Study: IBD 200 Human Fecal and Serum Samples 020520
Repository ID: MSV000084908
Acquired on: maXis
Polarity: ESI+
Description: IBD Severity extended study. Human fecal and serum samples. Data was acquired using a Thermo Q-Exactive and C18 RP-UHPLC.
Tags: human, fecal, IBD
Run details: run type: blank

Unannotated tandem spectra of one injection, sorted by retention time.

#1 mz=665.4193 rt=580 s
107.085(26%)
137.009(100%)
153.004(57%)
171.015(55%)
179.004(41%)
197.013(29%)
321.224(45%)
326.345(33%)
337.220(44%)
339.233(51%)
407.303(71%)
633.506(57%)
649.505(64%)
651.511(72%)

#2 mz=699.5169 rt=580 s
210.993(9%)
223.063(10%)
281.106(9%)
355.070(13%)
393.292(9%)
681.481(16%)
682.480(10%)
683.494(14%)
695.534(22%)
696.364(24%)
696.540(100%)
697.362(23%)
697.463(28%)
697.540(57%)

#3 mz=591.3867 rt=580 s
158.152(20%)
179.002(48%)
194.998(21%)
239.005(58%)
252.984(21%)
255.000(44%)
257.014(20%)
263.095(23%)
270.993(24%)
323.099(62%)
339.092(41%)
341.106(21%)
407.189(36%)
433.297(100%)

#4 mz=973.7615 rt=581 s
475.398(21%)
476.399(7%)
485.422(8%)
497.380(100%)
498.382(32%)
499.378(9%)
503.430(30%)
504.435(7%)
719.441(5%)
723.437(8%)
724.430(7%)
737.441(12%)
738.453(5%)
905.637(6%)

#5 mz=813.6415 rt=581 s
194.996(46%)
263.093(24%)
281.105(25%)
299.061(49%)
355.068(100%)
449.294(22%)
777.601(22%)
779.609(26%)
793.603(25%)
795.614(47%)
796.615(27%)
797.612(43%)
810.505(22%)
811.518(51%)

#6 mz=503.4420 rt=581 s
118.998(39%)
121.014(100%)
122.014(46%)
123.011(90%)
137.009(99%)
138.007(36%)
139.005(87%)
149.045(28%)
153.004(56%)
154.006(18%)
154.999(30%)
171.014(40%)
172.013(19%)
433.295(21%)

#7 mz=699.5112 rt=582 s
210.991(16%)
223.063(15%)
263.091(16%)
281.103(17%)
355.069(22%)
681.484(18%)
682.496(14%)
683.484(13%)
695.531(26%)
696.359(27%)
696.537(100%)
697.361(43%)
697.465(48%)
697.538(69%)

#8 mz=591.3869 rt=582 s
158.153(23%)
179.002(43%)
194.995(32%)
239.004(40%)
255.001(48%)
263.094(23%)
270.993(29%)
281.105(26%)
323.099(42%)
339.092(35%)
341.107(42%)
423.185(22%)
425.204(28%)
433.297(100%)

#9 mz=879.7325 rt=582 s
405.323(6%)
433.298(100%)
434.299(24%)
435.299(5%)
457.387(4%)
475.400(21%)
476.401(9%)
495.282(8%)
509.294(9%)
561.356(4%)
577.396(12%)
578.398(5%)
579.368(11%)
580.376(4%)

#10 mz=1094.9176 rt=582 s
433.295(19%)
434.298(4%)
601.483(100%)
602.485(40%)
603.483(20%)

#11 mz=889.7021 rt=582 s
129.110(14%)
147.121(15%)
231.212(12%)
355.070(22%)
429.083(17%)
433.299(78%)
434.300(100%)
435.298(100%)
436.299(38%)
511.291(12%)
579.389(19%)
580.396(19%)
581.374(14%)
873.641(12%)

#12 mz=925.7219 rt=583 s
433.297(100%)
434.300(38%)
435.298(15%)

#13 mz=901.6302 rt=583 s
433.297(100%)
434.300(36%)
435.298(14%)
601.484(7%)

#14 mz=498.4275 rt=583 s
118.998(6%)
121.014(100%)
122.014(11%)
123.012(5%)
137.008(63%)
138.009(6%)
139.007(5%)
153.004(32%)
155.019(11%)
171.014(22%)
205.107(11%)
221.102(4%)
223.118(9%)
391.306(6%)

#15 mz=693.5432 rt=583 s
223.064(20%)
252.982(26%)
254.961(27%)
256.976(38%)
281.107(27%)
339.057(63%)
340.060(27%)
342.063(20%)
355.066(21%)
409.137(29%)
410.133(27%)
425.163(30%)
691.444(49%)
691.502(100%)

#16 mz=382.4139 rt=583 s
71.087(40%)
74.061(100%)
123.042(34%)
179.066(34%)
195.100(32%)
209.082(30%)
211.047(35%)
237.114(28%)
284.295(25%)
340.393(42%)
380.355(29%)

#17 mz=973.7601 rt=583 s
457.385(22%)
475.395(69%)
476.399(21%)
485.422(21%)
497.381(100%)
498.381(42%)
503.427(90%)
504.433(25%)
723.433(27%)
737.446(40%)
739.456(23%)
797.703(24%)
905.632(32%)
906.638(21%)

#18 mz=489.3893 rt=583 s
121.013(12%)
137.009(100%)
138.009(14%)
139.006(19%)
149.045(13%)
153.004(57%)
154.999(13%)
155.018(19%)
157.014(14%)
171.014(41%)
179.000(9%)
221.102(19%)
239.004(10%)
239.112(35%)

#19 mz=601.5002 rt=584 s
164.986(36%)
179.001(100%)
180.001(21%)
180.981(25%)
194.996(53%)
196.977(10%)
197.011(31%)
210.991(19%)
213.007(24%)
229.002(24%)
249.079(18%)
263.095(11%)
267.090(15%)
281.106(13%)

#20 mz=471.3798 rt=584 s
118.998(16%)
121.014(94%)
137.009(100%)
153.004(55%)
155.019(15%)
171.015(38%)
179.002(11%)
194.996(7%)
205.108(11%)
221.102(6%)
223.117(10%)
239.113(8%)
391.304(10%)
433.296(6%)

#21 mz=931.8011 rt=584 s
433.296(10%)
434.296(13%)
435.297(12%)
601.484(100%)
602.487(51%)
603.484(19%)
677.480(9%)
769.669(55%)
770.672(35%)
771.674(17%)
845.667(9%)
846.668(8%)
914.771(8%)
915.753(11%)

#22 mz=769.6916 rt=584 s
164.986(24%)
179.001(100%)
194.995(48%)
197.011(45%)
210.991(24%)
213.006(48%)
229.000(23%)
281.106(23%)
425.200(25%)
435.276(33%)
449.294(33%)
491.284(21%)
509.295(45%)
510.295(24%)

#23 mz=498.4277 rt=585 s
118.998(5%)
121.014(100%)
122.014(13%)
123.011(6%)
137.009(70%)
138.009(8%)
153.003(36%)
154.004(4%)
155.019(11%)
171.015(23%)
205.107(10%)
223.118(10%)
239.115(4%)
391.304(5%)

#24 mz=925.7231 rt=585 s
433.297(100%)
434.300(35%)
435.297(15%)
447.367(8%)
475.398(10%)
591.369(5%)
601.483(25%)
677.482(9%)
678.477(6%)
769.669(11%)
845.670(17%)
846.670(9%)
911.713(12%)
912.714(6%)

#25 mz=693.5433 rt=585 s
153.002(24%)
179.003(28%)
238.970(36%)
254.964(32%)
256.981(37%)
339.055(76%)
340.058(56%)
355.069(26%)
409.133(42%)
425.163(32%)
426.166(25%)
531.406(24%)
691.439(32%)
691.510(100%)

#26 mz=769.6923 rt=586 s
164.985(64%)
179.001(100%)
180.981(29%)
194.997(82%)
197.012(62%)
213.007(54%)
229.003(43%)
263.097(35%)
281.105(33%)
425.200(30%)
435.278(55%)
491.286(29%)
509.296(54%)
510.303(30%)

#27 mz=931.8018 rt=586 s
601.484(100%)
602.484(54%)
603.487(22%)
677.478(11%)
678.485(9%)
769.670(62%)
770.673(40%)
771.672(20%)
845.664(9%)
846.671(9%)
912.714(8%)
913.762(11%)
915.755(9%)
916.748(9%)

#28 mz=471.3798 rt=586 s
104.983(4%)
118.998(13%)
121.014(100%)
137.009(92%)
138.009(7%)
153.003(56%)
155.018(17%)
171.014(34%)
205.107(6%)
221.103(7%)
223.117(8%)
239.112(7%)
391.305(7%)

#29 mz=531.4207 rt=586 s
121.013(21%)
137.009(27%)
153.004(22%)
179.002(100%)
180.003(18%)
193.017(61%)
194.996(73%)
197.012(34%)
209.013(21%)
210.991(34%)
211.027(42%)
213.007(47%)
227.023(29%)
229.001(35%)

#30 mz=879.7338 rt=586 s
205.108(6%)
387.310(10%)
391.305(8%)
405.320(36%)
406.323(11%)
457.388(25%)
458.392(9%)
475.398(100%)
476.400(32%)
477.400(15%)
531.407(15%)
532.408(6%)
699.593(7%)
769.663(6%)

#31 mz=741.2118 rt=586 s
147.065(31%)
149.045(34%)
221.084(32%)
281.051(100%)
282.050(30%)
299.062(88%)
300.063(36%)
341.019(37%)
355.069(36%)
359.029(51%)
415.034(38%)
429.087(35%)
433.295(30%)
739.492(42%)

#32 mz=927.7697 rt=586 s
433.297(25%)
434.298(14%)
593.387(10%)
601.483(100%)
602.486(36%)
677.482(22%)
678.483(11%)
769.671(61%)
770.673(32%)
845.670(18%)
846.667(11%)
911.715(18%)
912.717(12%)
915.742(12%)

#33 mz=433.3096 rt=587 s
164.986(48%)
179.001(100%)
180.001(21%)
180.981(35%)
194.996(53%)
195.996(11%)
196.977(14%)
197.012(30%)
198.993(18%)
210.991(16%)
213.007(29%)
214.987(13%)
229.002(19%)
249.080(10%)

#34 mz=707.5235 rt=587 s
149.045(13%)
171.014(12%)
179.001(13%)
194.995(14%)
238.970(11%)
270.010(9%)
337.115(9%)
339.056(15%)
439.218(9%)
687.480(9%)
704.224(65%)
704.491(16%)
705.221(53%)
705.486(100%)

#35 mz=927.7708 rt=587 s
433.298(27%)
434.298(9%)
593.385(9%)
601.485(100%)
602.487(34%)
677.484(18%)
678.482(15%)
769.669(61%)
770.672(26%)
845.664(14%)
846.669(13%)
911.714(12%)
913.768(9%)
915.748(12%)

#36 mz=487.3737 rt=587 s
118.996(16%)
121.014(24%)
137.008(100%)
139.005(9%)
149.009(9%)
149.046(13%)
153.004(75%)
155.020(17%)
167.018(7%)
171.015(49%)
185.030(7%)
221.103(11%)
239.112(25%)
485.386(14%)

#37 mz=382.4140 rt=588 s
74.060(84%)
95.086(13%)
125.024(15%)
133.047(16%)
135.115(13%)
181.084(17%)
193.055(18%)
209.078(14%)
339.783(15%)
340.360(100%)
341.357(32%)

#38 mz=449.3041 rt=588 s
137.009(8%)
153.004(8%)
179.001(100%)
180.000(10%)
180.980(9%)
181.000(10%)
194.996(46%)
195.997(10%)
197.013(31%)
198.010(8%)
210.992(24%)
213.007(39%)
229.003(32%)
263.093(8%)

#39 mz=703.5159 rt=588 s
179.002(62%)
194.997(46%)
263.096(47%)
267.032(33%)
281.104(47%)
337.112(42%)
355.073(50%)
613.447(57%)
614.457(34%)
649.500(43%)
685.478(36%)
700.494(90%)
701.397(90%)
701.490(100%)

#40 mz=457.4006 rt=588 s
118.998(13%)
121.014(100%)
122.014(13%)
123.011(9%)
137.009(63%)
138.009(8%)
139.005(4%)
153.004(34%)
155.019(12%)
171.015(21%)
205.107(5%)

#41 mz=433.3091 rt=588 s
164.986(42%)
179.001(100%)
180.001(15%)
180.981(26%)
194.996(47%)
195.996(10%)
196.979(10%)
197.011(29%)
198.991(15%)
210.991(16%)
213.006(26%)
214.988(17%)
229.003(24%)
249.079(11%)

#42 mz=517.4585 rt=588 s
121.014(100%)
122.014(12%)
137.009(71%)
153.004(43%)
155.019(14%)
171.014(20%)
205.107(22%)
223.117(23%)
239.113(10%)
373.295(8%)
391.304(16%)
457.389(10%)
475.397(16%)
476.400(9%)

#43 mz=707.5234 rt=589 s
194.998(17%)
210.989(9%)
229.004(9%)
256.979(10%)
281.104(15%)
407.304(10%)
409.144(9%)
423.189(13%)
471.348(9%)
616.433(10%)
691.585(15%)
704.222(64%)
705.229(72%)
705.486(100%)

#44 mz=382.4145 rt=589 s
74.059(16%)
81.069(7%)
88.073(5%)
102.088(9%)
111.041(5%)
114.092(7%)
149.045(6%)
167.059(5%)
179.068(12%)
242.249(5%)
323.146(6%)
340.358(100%)
341.362(30%)
351.180(5%)

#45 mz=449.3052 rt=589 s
121.014(12%)
137.007(8%)
179.001(100%)
180.003(21%)
180.983(15%)
194.997(70%)
195.995(13%)
197.011(52%)
198.011(7%)
210.990(26%)
213.007(46%)
229.003(39%)
230.001(7%)
390.370(9%)

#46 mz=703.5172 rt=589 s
179.001(57%)
194.996(33%)
213.005(38%)
223.065(51%)
253.017(33%)
263.092(47%)
269.019(66%)
281.106(55%)
355.068(59%)
439.216(33%)
613.435(31%)
700.493(72%)
701.398(100%)
701.494(43%)

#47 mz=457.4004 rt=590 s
118.998(12%)
121.014(100%)
122.014(12%)
123.011(7%)
137.009(70%)
138.009(9%)
139.006(5%)
153.004(34%)
154.003(4%)
155.019(11%)
171.014(20%)

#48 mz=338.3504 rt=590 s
69.069(78%)
79.054(37%)
83.086(55%)
88.076(100%)
93.069(50%)
95.086(77%)
97.064(44%)
97.102(61%)
102.091(48%)
107.085(54%)
109.101(47%)
116.106(40%)
121.101(55%)
135.115(47%)

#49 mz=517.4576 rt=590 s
121.014(100%)
122.015(15%)
123.010(8%)
137.009(69%)
138.008(9%)
153.003(39%)
155.020(16%)
171.014(27%)
205.107(23%)
223.117(21%)
391.305(22%)
457.387(12%)
475.399(15%)
476.399(9%)

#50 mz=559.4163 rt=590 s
193.017(75%)
207.033(56%)
208.031(17%)
209.012(30%)
209.045(20%)
211.028(46%)
225.043(100%)
226.043(23%)
227.024(38%)
293.142(88%)
294.143(26%)
295.138(17%)
325.256(22%)
541.389(36%)

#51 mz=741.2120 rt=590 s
147.066(43%)
149.045(37%)
167.055(25%)
221.085(28%)
225.042(32%)
239.096(28%)
281.051(98%)
299.061(100%)
300.062(30%)
341.018(44%)
355.071(38%)
359.028(52%)
415.035(47%)
739.493(34%)

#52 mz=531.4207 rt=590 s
121.014(35%)
137.008(17%)
179.001(100%)
180.002(13%)
193.017(56%)
194.997(59%)
197.011(45%)
209.011(21%)
210.990(29%)
211.027(52%)
213.007(27%)
214.006(13%)
227.022(39%)
229.002(47%)

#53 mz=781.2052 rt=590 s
179.001(22%)
223.063(17%)
281.105(21%)
289.199(62%)
307.211(70%)
355.068(40%)
356.070(30%)
357.067(23%)
431.086(17%)
457.385(34%)
475.398(100%)
476.404(36%)
601.486(18%)
779.547(43%)

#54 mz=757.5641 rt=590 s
270.988(19%)
323.096(39%)
339.094(40%)
407.191(26%)
423.188(32%)
425.198(44%)
426.202(34%)
461.322(19%)
491.288(24%)
492.291(17%)
509.293(82%)
510.298(49%)
511.284(17%)
755.455(100%)

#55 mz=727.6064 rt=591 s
193.016(16%)
207.035(17%)
225.042(32%)
299.066(14%)
325.254(18%)
461.327(39%)
462.331(26%)
463.327(15%)
709.568(36%)
711.572(13%)
724.497(93%)
724.593(36%)
725.506(100%)
725.586(40%)

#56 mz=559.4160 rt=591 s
193.017(51%)
193.054(16%)
207.033(52%)
209.013(31%)
209.048(15%)
211.028(39%)
225.043(100%)
226.042(15%)
227.024(47%)
293.141(63%)
295.141(17%)
323.241(13%)
467.338(14%)
541.390(26%)

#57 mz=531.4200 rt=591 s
121.014(31%)
137.010(14%)
179.001(100%)
180.001(17%)
193.017(47%)
194.016(12%)
194.996(57%)
197.011(30%)
209.011(29%)
210.992(28%)
211.026(33%)
213.006(23%)
227.022(26%)
229.003(32%)

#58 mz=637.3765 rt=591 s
137.009(78%)
153.003(100%)
171.014(62%)
179.001(70%)
180.996(33%)
194.997(59%)
197.011(41%)
263.094(33%)
281.104(41%)
369.050(40%)
387.060(53%)
389.289(38%)
407.302(70%)
601.484(70%)

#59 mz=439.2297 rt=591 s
238.968(100%)
239.968(16%)
252.983(53%)
253.019(27%)
253.984(16%)
254.962(54%)
256.977(82%)
257.975(16%)
268.975(21%)
269.015(11%)
270.994(51%)
271.994(27%)
285.009(11%)
437.234(80%)

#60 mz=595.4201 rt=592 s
179.001(38%)
180.988(6%)
194.997(32%)
197.013(20%)
213.006(17%)
229.003(11%)
249.080(14%)
263.097(18%)
267.090(13%)
281.106(20%)
309.081(9%)
433.297(100%)
434.302(37%)
435.296(14%)

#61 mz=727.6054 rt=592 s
207.030(11%)
209.012(11%)
225.043(31%)
325.254(10%)
461.328(43%)
462.331(17%)
463.328(12%)
637.539(13%)
638.537(11%)
709.576(23%)
723.492(12%)
724.500(86%)
724.585(21%)
725.499(100%)

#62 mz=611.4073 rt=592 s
179.001(100%)
180.981(26%)
194.996(96%)
196.976(17%)
197.011(56%)
210.990(39%)
213.007(49%)
229.001(52%)
263.095(38%)
281.105(53%)
283.087(24%)
297.101(19%)
599.430(17%)
609.343(21%)

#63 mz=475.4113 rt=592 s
118.998(7%)
121.014(100%)
122.014(12%)
123.011(6%)
137.009(67%)
138.009(9%)
139.007(6%)
153.003(31%)
154.003(5%)
155.019(12%)
171.014(18%)
205.107(7%)
223.119(6%)

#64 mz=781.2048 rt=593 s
179.002(24%)
194.997(32%)
223.062(25%)
229.001(24%)
289.202(36%)
307.212(100%)
355.068(44%)
356.070(43%)
357.065(38%)
457.387(35%)
475.397(81%)
476.400(47%)
601.486(24%)
779.546(40%)

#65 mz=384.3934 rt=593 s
74.060(8%)
83.086(4%)
93.071(12%)
95.085(5%)
97.063(7%)
107.085(7%)
114.090(4%)
133.047(7%)
149.044(11%)
309.125(5%)
340.401(6%)
382.403(100%)

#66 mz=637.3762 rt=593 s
137.009(66%)
153.004(89%)
171.013(75%)
179.001(88%)
181.000(41%)
194.995(60%)
197.010(59%)
263.095(66%)
281.103(44%)
387.060(41%)
389.288(61%)
407.301(100%)
453.139(56%)
601.486(80%)

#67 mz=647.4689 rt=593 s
179.000(70%)
194.996(56%)
197.011(36%)
210.990(27%)
213.004(28%)
229.003(41%)
263.094(76%)
281.105(83%)
282.103(25%)
603.483(63%)
604.483(32%)
611.428(100%)
612.433(44%)
613.423(32%)

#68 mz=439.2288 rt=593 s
180.997(16%)
181.995(6%)
200.004(8%)
238.969(23%)
240.965(6%)
252.983(19%)
253.019(25%)
255.965(7%)
265.105(8%)
269.018(9%)
270.995(10%)
283.028(7%)
285.011(8%)
437.235(100%)

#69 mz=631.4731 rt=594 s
179.001(100%)
180.001(21%)
194.996(73%)
197.012(38%)
210.991(33%)
213.007(36%)
229.002(38%)
263.095(61%)
281.105(69%)
282.107(14%)
297.098(18%)
611.432(14%)
613.446(37%)
614.450(16%)

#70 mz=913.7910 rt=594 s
325.078(37%)
577.356(40%)
579.372(43%)
593.387(69%)
594.390(31%)
645.455(31%)
661.450(53%)
663.465(91%)
664.471(40%)
677.479(100%)
678.484(66%)
679.485(32%)
845.665(59%)
846.668(51%)

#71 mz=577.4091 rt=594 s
224.988(98%)
239.004(61%)
240.003(26%)
240.985(66%)
254.999(63%)
256.978(39%)
309.081(100%)
323.097(32%)
325.078(86%)
327.093(50%)
339.091(41%)
393.175(44%)
409.170(49%)
411.185(44%)

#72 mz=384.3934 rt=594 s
74.061(17%)
85.101(11%)
93.071(4%)
133.048(6%)
139.114(8%)
149.046(7%)
171.024(5%)
340.390(5%)
366.379(5%)
382.404(100%)

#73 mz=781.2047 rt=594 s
179.001(40%)
223.066(29%)
223.120(31%)
289.202(51%)
307.212(72%)
308.214(27%)
355.068(61%)
356.071(46%)
357.065(32%)
371.101(38%)
457.388(45%)
475.399(100%)
476.402(36%)
779.542(52%)

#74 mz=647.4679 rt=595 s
179.002(100%)
180.001(37%)
194.996(73%)
197.011(37%)
213.007(47%)
229.002(54%)
263.095(59%)
281.104(79%)
297.101(32%)
323.239(35%)
603.484(60%)
611.435(87%)
612.437(55%)
613.418(35%)

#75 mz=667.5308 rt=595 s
137.009(65%)
153.004(63%)
171.017(31%)
321.225(50%)
339.234(58%)
389.289(41%)
407.297(100%)
633.508(86%)
634.507(31%)
649.500(30%)
651.514(98%)
652.516(48%)
665.399(98%)
667.531(31%)

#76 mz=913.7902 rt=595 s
339.091(32%)
577.357(49%)
579.372(45%)
593.385(60%)
659.473(33%)
661.453(43%)
663.463(89%)
664.468(51%)
677.480(100%)
678.482(53%)
831.649(37%)
845.666(59%)
846.668(40%)
897.735(39%)

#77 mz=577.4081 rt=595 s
224.988(100%)
238.969(29%)
239.005(70%)
240.983(71%)
254.998(51%)
256.979(46%)
270.995(27%)
309.084(76%)
323.097(39%)
325.078(84%)
327.091(47%)
339.092(35%)
409.173(30%)
495.282(25%)

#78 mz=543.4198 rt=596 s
192.979(26%)
193.016(69%)
193.055(67%)
194.998(26%)
207.033(68%)
209.012(53%)
209.047(98%)
210.995(23%)
211.026(48%)
225.044(100%)
226.041(23%)
227.024(54%)
293.140(76%)
294.143(23%)

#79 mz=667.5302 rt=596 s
137.008(81%)
153.003(93%)
171.016(48%)
263.237(29%)
321.229(51%)
339.232(68%)
389.291(27%)
407.299(87%)
633.506(59%)
634.512(36%)
649.500(30%)
651.518(69%)
652.524(34%)
665.400(100%)

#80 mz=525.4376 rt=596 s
121.015(49%)
137.009(48%)
153.002(36%)
171.014(38%)
193.053(19%)
197.017(17%)
209.050(22%)
239.005(16%)
363.218(34%)
439.315(16%)
507.413(100%)
508.419(44%)
509.396(32%)
510.404(27%)

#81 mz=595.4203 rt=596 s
179.001(39%)
194.996(23%)
197.012(20%)
213.006(17%)
229.002(20%)
239.005(13%)
249.081(14%)
263.098(11%)
267.090(21%)
281.103(17%)
323.095(11%)
433.298(100%)
434.298(46%)
435.293(14%)

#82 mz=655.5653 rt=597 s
134.992(17%)
137.009(100%)
153.003(85%)
155.018(21%)
171.014(63%)
323.238(18%)
325.256(31%)
389.288(36%)
407.299(82%)
408.302(26%)
635.522(27%)
637.536(99%)
638.540(52%)
639.541(21%)

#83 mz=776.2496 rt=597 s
223.064(29%)
281.051(18%)
297.084(14%)
299.061(25%)
341.018(14%)
355.069(100%)
356.069(38%)
357.068(25%)
359.028(20%)
371.100(50%)
372.100(18%)
429.086(30%)
430.087(11%)
445.118(12%)

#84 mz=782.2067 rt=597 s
179.001(35%)
281.104(22%)
289.202(44%)
307.210(62%)
355.071(42%)
356.071(33%)
357.070(37%)
373.095(25%)
431.089(24%)
457.382(27%)
475.397(100%)
476.399(42%)
779.538(44%)
780.547(23%)

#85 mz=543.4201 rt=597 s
192.984(17%)
193.016(70%)
193.052(64%)
194.997(23%)
207.032(56%)
209.013(29%)
209.047(56%)
211.027(48%)
212.029(18%)
213.007(24%)
225.043(100%)
227.024(31%)
293.141(47%)
541.424(23%)

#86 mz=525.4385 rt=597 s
121.014(36%)
137.010(47%)
153.003(34%)
171.012(22%)
193.017(16%)
193.053(21%)
209.046(24%)
239.111(14%)
271.129(20%)
363.221(35%)
507.411(100%)
508.415(30%)
509.410(22%)
522.596(20%)

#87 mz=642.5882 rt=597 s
137.008(29%)
153.004(20%)
171.015(14%)
179.000(38%)
194.997(33%)
197.012(15%)
213.007(14%)
229.002(14%)
263.095(16%)
281.103(21%)
601.483(100%)
602.485(52%)
603.485(22%)
639.554(14%)

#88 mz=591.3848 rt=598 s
179.002(31%)
194.997(29%)
239.004(56%)
254.999(31%)
256.000(17%)
281.107(22%)
323.097(36%)
339.091(41%)
341.108(17%)
407.190(17%)
423.186(19%)
425.203(25%)
433.297(100%)
509.295(17%)

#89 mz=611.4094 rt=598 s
179.001(100%)
180.981(19%)
194.997(73%)
195.995(14%)
196.976(14%)
197.011(36%)
198.991(13%)
210.991(36%)
213.006(44%)
229.002(49%)
263.094(42%)
281.105(51%)
283.082(18%)
599.433(14%)

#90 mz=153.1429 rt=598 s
75.027(5%)
81.057(5%)
96.081(23%)
97.084(4%)
98.085(19%)
111.091(22%)
112.097(8%)
116.060(5%)
123.092(6%)
124.102(4%)
125.109(12%)
137.110(6%)
153.139(100%)

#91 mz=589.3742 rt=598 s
179.001(26%)
194.995(25%)
197.016(25%)
239.004(100%)
240.004(31%)
254.998(83%)
256.000(33%)
257.016(24%)
270.993(36%)
323.095(77%)
324.097(24%)
339.094(68%)
341.109(69%)
407.189(40%)
